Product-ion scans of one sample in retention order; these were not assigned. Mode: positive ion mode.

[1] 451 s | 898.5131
[(86.097, 48%) (91.931, 61%) (125.000, 9%) (146.982, 13%) (184.074, 100%) (193.844, 7%) (643.488, 52%) (644.491, 10%) (839.437, 11%) (898.508, 37%)]

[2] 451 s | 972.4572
[(86.097, 23%) (91.930, 6%) (125.000, 14%) (184.074, 100%) (185.077, 6%) (972.455, 13%)]

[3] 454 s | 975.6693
[(86.097, 29%) (91.928, 12%) (91.935, 5%) (125.000, 17%) (184.074, 100%) (185.077, 8%) (308.874, 2%) (525.212, 2%) (701.730, 2%) (914.743, 2%)]

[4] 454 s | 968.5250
[(86.097, 23%) (91.929, 4%) (91.934, 2%) (125.000, 14%) (184.074, 100%) (185.077, 4%) (932.529, 4%) (968.529, 11%)]

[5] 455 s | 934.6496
[(86.097, 21%) (107.050, 18%) (163.112, 28%) (184.074, 100%) (219.174, 21%) (415.176, 26%) (471.239, 18%) (527.302, 22%) (693.368, 14%) (749.423, 14%)]

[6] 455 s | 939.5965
[(86.097, 28%) (91.928, 8%) (91.934, 6%) (125.000, 10%) (184.074, 100%) (185.077, 7%) (219.175, 14%) (939.601, 61%)]

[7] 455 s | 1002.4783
[(71.074, 3%) (86.097, 38%) (91.932, 11%) (125.000, 18%) (184.074, 100%) (185.077, 7%) (198.090, 6%) (1002.477, 31%)]

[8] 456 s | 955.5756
[(86.097, 29%) (91.930, 11%) (96.859, 2%) (125.000, 14%) (131.827, 2%) (184.074, 100%) (219.801, 3%) (543.155, 3%) (647.271, 3%) (955.575, 45%)]

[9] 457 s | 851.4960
[(59.061, 100%) (91.932, 25%) (119.973, 5%) (145.981, 5%) (170.808, 5%) (184.074, 20%) (742.404, 7%)]

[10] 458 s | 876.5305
[(86.097, 18%) (125.000, 10%) (184.074, 100%) (185.077, 3%) (876.530, 12%)]

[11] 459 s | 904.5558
[(86.097, 21%) (125.000, 12%) (184.074, 100%) (185.077, 7%) (904.547, 9%)]

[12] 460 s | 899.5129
[(86.097, 36%) (91.930, 24%) (184.074, 100%) (274.229, 5%) (351.749, 5%) (475.195, 5%) (596.132, 5%) (643.489, 28%) (644.494, 9%) (899.512, 43%)]

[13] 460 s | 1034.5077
[(86.097, 21%) (91.929, 2%) (98.985, 2%) (125.001, 14%) (184.074, 100%) (185.077, 6%) (1034.511, 18%)]

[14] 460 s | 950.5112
[(86.097, 24%) (91.930, 4%) (125.000, 14%) (184.074, 100%) (185.078, 3%) (259.171, 3%) (950.514, 21%)]

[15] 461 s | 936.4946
[(86.097, 24%) (107.050, 2%) (125.000, 11%) (163.113, 3%) (184.074, 100%) (185.078, 5%) (936.493, 16%)]

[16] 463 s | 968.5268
[(86.097, 21%) (91.930, 4%) (125.000, 14%) (184.074, 100%) (185.077, 3%) (932.537, 3%) (968.525, 12%)]

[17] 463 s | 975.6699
[(86.097, 23%) (91.931, 9%) (125.000, 15%) (184.074, 100%) (185.077, 3%)]

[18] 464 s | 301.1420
[(59.061, 2%) (101.894, 2%) (102.092, 4%) (106.065, 9%) (301.142, 100%)]

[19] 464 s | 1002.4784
[(86.097, 30%) (91.929, 4%) (104.107, 5%) (125.000, 12%) (184.074, 100%) (185.077, 5%) (198.090, 2%) (1002.476, 28%)]

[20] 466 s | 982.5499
[(86.097, 25%) (125.000, 11%) (184.074, 100%) (185.077, 2%) (259.169, 7%) (982.548, 12%)]

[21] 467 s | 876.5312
[(86.097, 20%) (125.000, 11%) (184.074, 100%) (185.078, 3%) (876.530, 13%)]

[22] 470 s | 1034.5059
[(86.097, 26%) (91.930, 2%) (104.108, 4%) (125.000, 14%) (184.074, 100%) (185.077, 6%) (1034.498, 19%)]

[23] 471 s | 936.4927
[(86.097, 24%) (125.000, 14%) (184.074, 100%) (185.077, 6%) (878.530, 2%) (936.493, 16%)]

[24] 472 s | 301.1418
[(89.060, 3%) (91.928, 2%) (91.933, 2%) (102.092, 2%) (106.066, 8%) (107.069, 2%) (133.087, 2%) (301.142, 100%)]

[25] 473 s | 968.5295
[(86.097, 22%) (91.932, 4%) (125.000, 11%) (184.074, 100%) (185.077, 4%) (968.533, 12%)]

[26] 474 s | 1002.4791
[(86.097, 29%) (91.932, 6%) (104.107, 2%) (125.000, 14%) (184.074, 100%) (185.078, 7%) (1002.476, 29%)]

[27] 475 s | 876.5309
[(86.097, 19%) (125.000, 10%) (184.074, 100%) (185.077, 3%) (876.529, 13%)]

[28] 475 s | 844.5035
[(59.061, 4%) (60.082, 3%) (86.097, 26%) (91.927, 4%) (91.933, 12%) (125.000, 13%) (184.074, 100%) (696.215, 2%) (732.091, 2%) (844.497, 10%)]

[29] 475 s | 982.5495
[(86.097, 21%) (91.933, 5%) (125.000, 11%) (184.074, 100%) (185.078, 4%) (259.169, 4%) (982.549, 11%)]

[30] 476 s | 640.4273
[(59.061, 100%) (91.932, 33%) (137.060, 28%) (179.038, 9%) (188.071, 8%) (190.087, 14%) (417.373, 25%) (445.369, 23%) (548.342, 13%) (640.426, 69%)]

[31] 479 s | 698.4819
[(59.061, 100%) (91.927, 5%) (91.933, 18%) (102.129, 4%) (184.074, 4%) (269.740, 3%) (398.693, 2%) (606.858, 3%) (640.425, 22%) (641.419, 4%)]

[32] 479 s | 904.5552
[(86.097, 21%) (91.928, 8%) (91.934, 6%) (125.000, 11%) (184.074, 100%) (185.078, 6%) (904.556, 3%)]

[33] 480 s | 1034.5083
[(86.097, 23%) (91.933, 3%) (104.108, 2%) (125.000, 14%) (184.074, 100%) (185.077, 5%) (1034.503, 20%)]

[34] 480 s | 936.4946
[(86.097, 24%) (91.933, 3%) (125.000, 13%) (184.074, 100%) (185.077, 3%) (936.493, 16%)]

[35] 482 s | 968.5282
[(71.074, 3%) (86.097, 24%) (91.933, 3%) (125.000, 15%) (184.074, 100%) (185.077, 5%) (932.530, 3%) (968.532, 11%)]

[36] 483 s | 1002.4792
[(71.074, 3%) (86.097, 33%) (91.930, 8%) (125.000, 14%) (184.074, 100%) (185.076, 5%) (1002.477, 25%)]

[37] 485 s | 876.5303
[(86.097, 20%) (91.928, 3%) (125.000, 11%) (184.074, 100%) (185.077, 4%) (876.525, 12%)]

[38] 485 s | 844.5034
[(59.061, 2%) (60.082, 3%) (86.097, 23%) (91.929, 9%) (125.000, 11%) (184.074, 100%) (844.505, 12%)]

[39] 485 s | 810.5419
[(59.061, 2%) (86.097, 18%) (91.931, 5%) (125.000, 6%) (184.074, 100%) (810.536, 10%)]

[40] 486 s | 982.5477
[(86.097, 25%) (91.932, 6%) (125.000, 15%) (184.074, 100%) (185.078, 5%) (259.167, 3%)]

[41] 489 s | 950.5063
[(86.097, 21%) (91.932, 4%) (125.000, 12%) (184.074, 100%) (185.077, 6%) (198.090, 4%) (950.505, 24%)]

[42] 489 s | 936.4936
[(86.097, 28%) (91.933, 8%) (104.108, 2%) (125.000, 12%) (184.074, 100%) (185.077, 3%) (661.987, 2%) (898.504, 2%) (900.521, 2%) (936.500, 17%)]

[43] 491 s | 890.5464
[(73.029, 2%) (86.097, 19%) (91.928, 11%) (91.934, 11%) (104.108, 3%) (125.000, 10%) (184.074, 100%) (473.511, 2%) (890.544, 8%)]

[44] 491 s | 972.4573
[(86.097, 25%) (91.931, 2%) (125.000, 13%) (184.074, 100%) (185.077, 6%) (186.078, 2%) (972.466, 13%)]

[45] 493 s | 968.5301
[(86.097, 22%) (125.000, 14%) (184.074, 100%) (185.077, 5%)]

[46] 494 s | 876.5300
[(86.097, 22%) (91.928, 10%) (91.934, 6%) (125.000, 11%) (184.074, 100%) (876.522, 11%)]

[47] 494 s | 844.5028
[(60.082, 2%) (86.097, 27%) (91.929, 13%) (91.935, 4%) (125.000, 15%) (184.074, 100%) (328.826, 2%) (393.405, 2%) (629.826, 2%) (844.508, 17%)]

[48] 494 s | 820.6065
[(60.082, 2%) (86.097, 11%) (91.930, 15%) (125.000, 5%) (184.074, 100%) (756.548, 3%)]

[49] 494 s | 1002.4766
[(86.097, 30%) (91.933, 7%) (125.000, 18%) (184.074, 100%) (1002.476, 23%)]

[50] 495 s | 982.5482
[(86.097, 21%) (91.932, 7%) (125.000, 13%) (184.074, 100%) (185.078, 3%) (259.171, 5%) (982.557, 12%)]

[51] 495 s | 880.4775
[(86.097, 17%) (91.929, 2%) (125.000, 12%) (184.074, 100%) (185.077, 6%) (880.488, 10%)]

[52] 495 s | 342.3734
[(57.071, 2%) (58.066, 19%) (71.086, 2%) (91.930, 13%) (283.264, 11%) (301.142, 100%) (302.145, 14%) (342.374, 35%)]

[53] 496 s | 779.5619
[(59.061, 100%) (91.930, 4%) (102.129, 3%) (118.123, 4%) (184.074, 14%) (316.389, 3%) (317.326, 3%) (325.222, 3%) (721.509, 12%) (740.489, 4%)]

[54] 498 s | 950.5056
[(86.097, 29%) (91.928, 5%) (104.108, 2%) (125.000, 13%) (184.074, 100%) (185.077, 6%) (198.090, 6%) (950.506, 22%)]

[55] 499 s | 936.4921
[(71.074, 2%) (86.097, 22%) (91.929, 2%) (125.000, 10%) (184.074, 100%) (185.077, 3%) (286.786, 2%) (906.125, 3%) (936.482, 11%)]

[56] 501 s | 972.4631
[(86.097, 21%) (91.931, 7%) (125.000, 14%) (184.074, 100%) (185.077, 7%) (972.452, 11%)]

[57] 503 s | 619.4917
[(59.061, 14%) (68.945, 2%) (73.029, 2%) (88.113, 1%) (91.928, 5%) (91.934, 6%) (337.235, 3%) (339.251, 58%) (340.254, 6%) (619.497, 100%)]

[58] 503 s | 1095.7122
[(86.097, 28%) (91.931, 12%) (98.985, 2%) (104.108, 3%) (125.000, 14%) (184.074, 100%) (185.077, 3%) (198.089, 3%) (1038.445, 8%)]

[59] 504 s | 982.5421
[(71.074, 2%) (86.097, 22%) (91.930, 2%) (125.000, 13%) (184.074, 100%) (185.077, 4%) (198.089, 2%) (259.169, 5%) (946.553, 2%) (982.550, 11%)]

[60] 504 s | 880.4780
[(86.097, 21%) (125.000, 12%) (184.074, 100%) (185.078, 4%) (880.478, 9%)]

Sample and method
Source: Homo sapiens
Instrument: Q-Exactive
Preparation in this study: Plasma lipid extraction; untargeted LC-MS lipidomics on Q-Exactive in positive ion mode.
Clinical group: normal control
Material: plasma
Method: positive mode LC-MS, Q-Exactive
Data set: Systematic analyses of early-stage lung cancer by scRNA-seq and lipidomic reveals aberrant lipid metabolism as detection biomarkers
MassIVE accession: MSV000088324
